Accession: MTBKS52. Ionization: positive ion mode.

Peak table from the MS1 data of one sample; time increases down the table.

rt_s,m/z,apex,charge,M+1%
831,154.975,2.4e1,-,-
831,101.073,2.0e1,-,-
832,429.323,2.2e1,-,-
832,140.998,4.7e1,-,-
832,141.964,4.3e1,-,-
833,144.983,1.5e1,-,-
833,245.889,2.0e1,-,-
834,182.971,4.8e1,-,-
834,158.969,2.5e1,-,-
834,165.990,2.8e1,-,-
836,241.893,2.3e1,-,-
836,263.242,1.8e1,-,-
836,111.523,6.0e1,-,-
836,517.389,2.4e1,-,-
837,417.249,4.0e1,-,-
838,113.018,5.2e1,1,13
838,113.967,2.6e1,-,-
838,141.961,3.3e1,-,-
839,186.982,4.1e1,-,-
840,383.263,3.2e1,-,-
840,618.431,4.7e1,1,49
840,145.958,2.8e1,-,-
840,142.996,2.2e1,-,-
840,181.130,2.1e1,-,-
840,381.245,1.5e1,-,-
840,284.915,1.5e1,-,-
841,399.272,2.3e1,-,-
841,100.014,1.8e1,-,-
842,158.968,2.6e1,-,-
843,141.001,4.7e1,-,-
843,140.958,1.7e1,-,-
843,165.991,2.0e1,-,-
843,144.985,1.8e1,-,-
844,245.233,3.3e1,-,-
845,355.292,5.6e1,-,-
845,137.965,1.6e1,-,-
846,746.560,2.6e1,-,-
846,243.892,3.8e1,-,-
846,154.975,2.2e1,-,-
848,115.967,3.2e1,-,-
848,702.538,2.0e1,1,55
848,235.175,3.5e1,-,-
848,353.334,2.2e1,-,-
848,269.082,2.0e1,-,-
849,947.525,2.7e1,-,-
849,332.154,6.8e1,-,-
849,109.104,3.6e1,-,-
849,435.083,2.8e1,-,-
849,223.178,2.8e1,-,-
849,101.073,2.5e1,-,-
849,179.146,1.8e1,-,-
849,433.077,1.7e1,-,-
849,301.225,1.6e1,-,-
850,195.144,3.0e1,-,-
850,602.425,2.9e1,-,-
850,227.057,1.8e1,-,-
851,110.018,2.2e1,-,-
851,141.989,3.2e1,-,-
851,1045.610,1.5e1,-,-
852,691.433,2.0e1,-,-
853,749.443,3.6e1,-,-
853,667.404,3.3e1,-,-
853,141.002,2.8e1,-,-
853,513.245,1.7e1,-,-
853,806.403,4.9e1,1,67
853,269.095,4.7e1,-,-
853,767.397,4.0e1,-,-
853,738.430,3.9e1,2,66
853,383.200,3.6e1,-,-
853,140.997,3.1e1,-,-
853,811.542,2.7e1,-,-
853,144.986,2.0e1,-,-
853,513.406,1.5e1,-,-
854,740.432,6.7e1,2,49
854,693.460,6.6e1,1,64
854,627.352,3.9e1,-,-
854,650.418,3.7e1,-,-
854,142.995,2.5e1,-,-
854,714.486,2.1e1,-,-
854,813.403,5.6e1,-,-
854,1249.668,3.7e1,-,-
854,624.331,2.5e1,-,-
854,714.474,1.9e1,-,-
854,165.995,1.9e1,-,-
855,765.397,3.3e1,-,-
855,1194.756,2.8e1,-,-
855,649.418,4.5e1,-,-
855,570.474,1.6e1,-,-
856,484.277,2.0e1,-,-
856,315.201,1.5e1,-,-
856,1193.759,3.2e1,-,-
857,693.469,5.8e1,-,-
857,271.198,5.7e1,-,-
857,433.251,4.9e1,1,44
857,1193.742,4.2e1,-,-
857,767.410,4.2e1,1,46
857,1250.667,2.4e1,-,-
857,624.835,1.8e1,-,-
857,561.345,5.8e1,2,72
857,316.207,1.7e1,-,-
858,895.463,4.2e1,-,-
858,631.416,4.2e1,-,-
858,181.130,4.1e1,-,-
858,167.111,3.0e1,-,-
858,365.251,2.8e1,-,-
858,246.240,2.2e1,-,-
858,450.220,2.1e1,-,-
858,409.277,1.9e1,-,-
858,567.415,1.8e1,-,-
858,673.431,7.1e1,-,-
858,317.217,6.2e1,-,-
858,597.402,6.0e1,-,-
858,660.469,3.4e1,-,-
858,299.210,2.8e1,-,-
858,645.431,2.5e1,-,-
858,484.286,2.3e1,-,-
858,381.250,1.6e1,-,-
859,377.271,2.4e1,-,-
859,604.435,2.2e1,-,-
859,573.402,6.6e1,-,-
860,650.432,2.9e1,-,-
860,1018.443,2.2e1,-,-
861,449.262,5.3e1,-,-
861,1019.479,4.4e1,-,-
861,113.968,2.4e1,-,-
861,685.124,2.1e1,-,-
861,543.201,2.6e1,-,-
861,165.994,2.1e1,-,-
862,542.192,3.5e1,-,-
862,539.688,2.4e1,-,-
862,948.532,2.2e1,-,-
862,501.223,1.7e1,-,-
862,111.523,4.9e1,-,-
863,467.274,6.1e1,-,-
863,243.893,2.6e1,-,-
863,988.535,2.6e1,-,-
863,510.735,2.0e1,-,-
863,753.474,1.7e1,-,-
863,512.728,1.7e1,-,-
863,503.735,1.6e1,-,-
863,578.208,6.5e1,-,-
863,536.193,4.7e1,-,-
863,113.018,3.6e1,-,-
863,639.126,2.9e1,-,-
863,291.113,2.5e1,-,-
863,764.480,2.0e1,-,-
863,269.602,1.7e1,-,-
863,503.721,1.6e1,2,50
863,145.957,1.6e1,-,-
864,289.615,1.7e1,-,-
864,705.474,2.0e1,-,-
864,809.306,1.9e1,-,-
864,538.684,1.9e1,-,-
865,291.616,3.8e1,-,-
865,291.116,3.3e1,-,-
865,304.980,2.2e1,-,-
865,269.102,5.8e1,-,-
865,1023.469,5.5e1,-,-
865,512.230,4.4e1,-,-
865,1019.463,3.8e1,-,-
866,948.547,2.6e1,-,-
866,780.325,2.5e1,-,-
866,466.441,1.9e1,-,-
866,987.532,7.1e1,-,-
866,502.734,4.2e1,-,-
866,484.288,3.5e1,-,-
866,140.995,3.1e1,-,-
866,521.244,1.8e1,-,-
866,809.317,1.8e1,-,-
867,578.200,6.3e1,-,-
867,506.264,6.0e1,-,-
867,639.138,3.1e1,-,-
867,1020.466,3.0e1,-,-
867,1024.456,2.4e1,-,-
867,145.962,1.9e1,-,-
867,687.129,1.8e1,-,-
867,780.838,1.6e1,-,-
867,1121.390,1.5e1,-,-
867,947.531,5.3e1,-,-
867,141.989,3.7e1,-,-
867,1503.750,2.4e1,1,75
867,641.131,1.9e1,-,-
868,270.604,6.3e1,-,-
868,1022.475,5.7e1,-,-
868,787.515,3.4e1,-,-
868,779.326,2.1e1,-,-
868,1025.479,1.9e1,-,-
868,512.236,5.1e1,-,-
868,243.890,2.7e1,-,-
868,510.233,2.6e1,-,-
868,641.114,2.1e1,-,-
868,1018.445,2.0e1,-,-
868,417.257,1.7e1,-,-
868,268.596,1.5e1,-,-
869,539.690,2.1e1,-,-
869,304.984,2.0e1,-,-
869,158.970,1.7e1,-,-
869,501.230,1.6e1,-,-
869,639.131,3.5e1,-,-
869,503.224,3.1e1,2,71
869,625.307,3.1e1,-,-
869,679.433,1.7e1,-,-
870,449.266,7.2e1,-,-
870,367.198,3.2e1,-,-
870,521.234,2.0e1,-,-
870,391.239,2.0e1,-,-
870,313.910,1.9e1,-,-
870,1026.486,1.6e1,-,-
870,562.419,3.0e1,-,-
870,1020.485,2.9e1,-,-
870,579.208,2.8e1,-,-
870,988.515,2.6e1,-,-
870,352.323,1.9e1,-,-
871,485.297,2.6e1,-,-
871,948.551,2.0e1,-,-
871,706.469,3.1e1,-,-
871,543.195,2.8e1,-,-
871,241.891,2.5e1,-,-
871,625.320,2.2e1,-,-
872,578.207,4.4e1,-,-
872,681.506,2.1e1,-,-
872,841.568,1.6e1,-,-
872,723.479,6.9e1,1,46
872,772.524,4.4e1,-,-
872,615.413,3.2e1,-,-
872,640.333,2.4e1,-,-
872,512.739,1.9e1,-,-
872,1205.737,1.9e1,-,-
873,141.964,4.0e1,-,-
873,691.441,3.2e1,-,-
873,291.113,2.1e1,-,-
873,113.968,1.8e1,-,-
873,498.315,1.7e1,-,-
873,564.547,1.6e1,-,-
874,765.455,3.6e1,-,-
874,399.199,2.7e1,-,-
874,1024.466,2.5e1,-,-
874,638.455,2.7e1,-,-
874,400.198,1.9e1,-,-
874,804.369,1.5e1,-,-
875,144.984,2.2e1,-,-
875,674.445,1.9e1,-,-
875,245.892,1.7e1,-,-
875,284.914,1.6e1,-,-
875,640.344,2.9e1,-,-
875,271.600,2.2e1,-,-
876,312.269,4.6e1,-,-
876,511.239,3.1e1,-,-
876,685.142,1.9e1,-,-
876,270.604,4.1e1,-,-
877,968.567,2.1e1,-,-
877,580.214,2.1e1,-,-
877,566.569,1.9e1,-,-
877,618.606,1.8e1,-,-
877,142.996,1.6e1,-,-
878,257.275,6.0e1,-,-
878,433.241,2.2e1,-,-
878,186.980,3.6e1,-,-
878,639.143,3.1e1,-,-
879,485.290,3.8e1,-,-
879,352.326,2.5e1,-,-
879,641.121,2.0e1,-,-
879,520.489,1.6e1,-,-
879,483.274,5.1e1,-,-
879,223.990,2.8e1,-,-
880,659.306,4.2e1,-,-
880,243.894,3.9e1,-,-
880,624.835,2.8e1,-,-
880,748.426,2.2e1,-,-
880,682.373,6.6e1,1,49
880,625.328,5.6e1,-,-
880,449.265,4.9e1,-,-
880,583.424,4.3e1,-,-
880,656.438,4.3e1,-,-
880,243.888,4.1e1,-,-
880,668.357,3.8e1,-,-
880,813.387,2.9e1,-,-
880,724.389,2.7e1,-,-
880,543.198,2.6e1,-,-
880,641.135,2.4e1,-,-
880,679.420,1.6e1,-,-
880,503.344,1.6e1,-,-
880,913.320,1.5e1,-,-
881,616.421,6.8e1,-,-
881,740.502,6.6e1,1,46
881,747.412,4.4e1,-,-
881,737.915,2.9e1,1,62
881,804.383,2.8e1,-,-
881,538.207,2.6e1,-,-
881,636.307,2.6e1,-,-
881,665.376,2.0e1,-,-
881,423.281,1.6e1,-,-
881,494.477,1.6e1,-,-
881,623.839,1.6e1,-,-
881,417.250,1.5e1,-,-
881,754.517,5.8e1,1,51
881,709.468,1.9e1,-,-
882,738.417,5.9e1,-,-
882,811.384,5.2e1,-,-
882,728.510,4.5e1,-,-
882,911.312,2.0e1,-,-
882,384.187,6.1e1,2,51
882,624.325,4.7e1,-,-
882,763.393,2.3e1,-,-
882,623.315,2.0e1,-,-
882,466.436,2.0e1,-,-
882,512.244,1.9e1,-,-
882,736.411,1.7e1,-,-
883,314.284,6.6e1,-,-
883,626.332,2.0e1,2,65
883,486.294,1.8e1,-,-
884,483.283,3.7e1,-,-
884,536.535,1.7e1,-,-
884,592.592,1.7e1,-,-
884,543.213,3.3e1,-,-
885,541.396,4.0e1,-,-
885,158.968,2.9e1,-,-
885,608.618,1.6e1,-,-
885,687.137,1.6e1,-,-
885,548.507,2.1e1,-,-
885,304.979,2.1e1,-,-
885,552.544,1.6e1,-,-
885,335.274,1.5e1,-,-
886,691.449,6.4e1,1,51
886,559.407,3.4e1,-,-
886,537.196,3.0e1,-,-
886,496.490,1.7e1,-,-
886,534.507,1.6e1,-,-
886,703.459,1.6e1,-,-
886,302.984,5.3e1,-,-
886,384.187,3.5e1,-,-
886,100.014,2.2e1,-,-
886,606.616,1.9e1,-,-
887,743.438,5.8e1,-,-
887,485.299,5.3e1,-,-
887,284.916,2.4e1,-,-
887,468.278,2.1e1,-,-
887,625.333,2.1e1,-,-
887,804.374,1.8e1,-,-
887,564.552,1.8e1,-,-
887,578.200,1.7e1,-,-
887,626.339,1.7e1,-,-
887,765.382,1.5e1,-,-
888,354.338,3.6e1,-,-
888,580.598,2.5e1,-,-
888,811.391,2.4e1,-,-
888,484.488,2.1e1,-,-
888,468.287,1.8e1,-,-
888,734.458,1.8e1,-,-
888,518.479,1.6e1,-,-
889,186.985,3.7e1,-,-
889,534.512,1.6e1,-,-
889,300.983,2.4e1,-,-
889,433.241,1.7e1,-,-
889,554.576,1.6e1,-,-
890,580.227,1.7e1,-,-
890,315.281,1.7e1,-,-
890,485.294,4.3e1,-,-
890,566.569,2.1e1,-,-
890,494.475,1.7e1,-,-
890,562.534,1.5e1,-,-
891,182.973,5.4e1,-,-
891,223.994,4.4e1,-,-
891,632.622,1.8e1,-,-
892,540.215,2.6e1,-,-
892,510.516,2.1e1,-,-
892,239.244,2.1e1,-,-
892,536.520,2.2e1,-,-
892,592.602,1.8e1,-,-
893,599.423,6.3e1,-,-
893,186.980,4.8e1,-,-
893,617.434,4.7e1,-,-
893,302.987,4.5e1,-,-
893,520.490,1.9e1,-,-
893,599.412,4.6e1,-,-
893,617.424,4.1e1,-,-
893,543.214,3.1e1,1,23
893,548.520,2.2e1,-,-
893,620.611,1.7e1,-,-
894,467.279,5.4e1,-,-
894,601.430,3.3e1,1,43
894,588.555,1.8e1,-,-
894,580.591,2.6e1,-,-
894,381.248,2.0e1,-,-
894,498.504,1.6e1,-,-
894,512.523,1.6e1,-,-
895,245.890,3.4e1,-,-
895,522.510,2.6e1,-,-
895,510.500,2.4e1,-,-
896,624.649,1.7e1,-,-
896,520.501,2.5e1,-,-
896,158.969,2.3e1,-,-
896,576.557,2.2e1,-,-
896,506.474,1.7e1,-,-
897,142.993,2.7e1,-,-
897,634.641,2.3e1,-,-
897,145.962,4.5e1,-,-
898,241.896,4.3e1,-,-
898,336.329,2.5e1,-,-
898,538.545,2.4e1,-,-
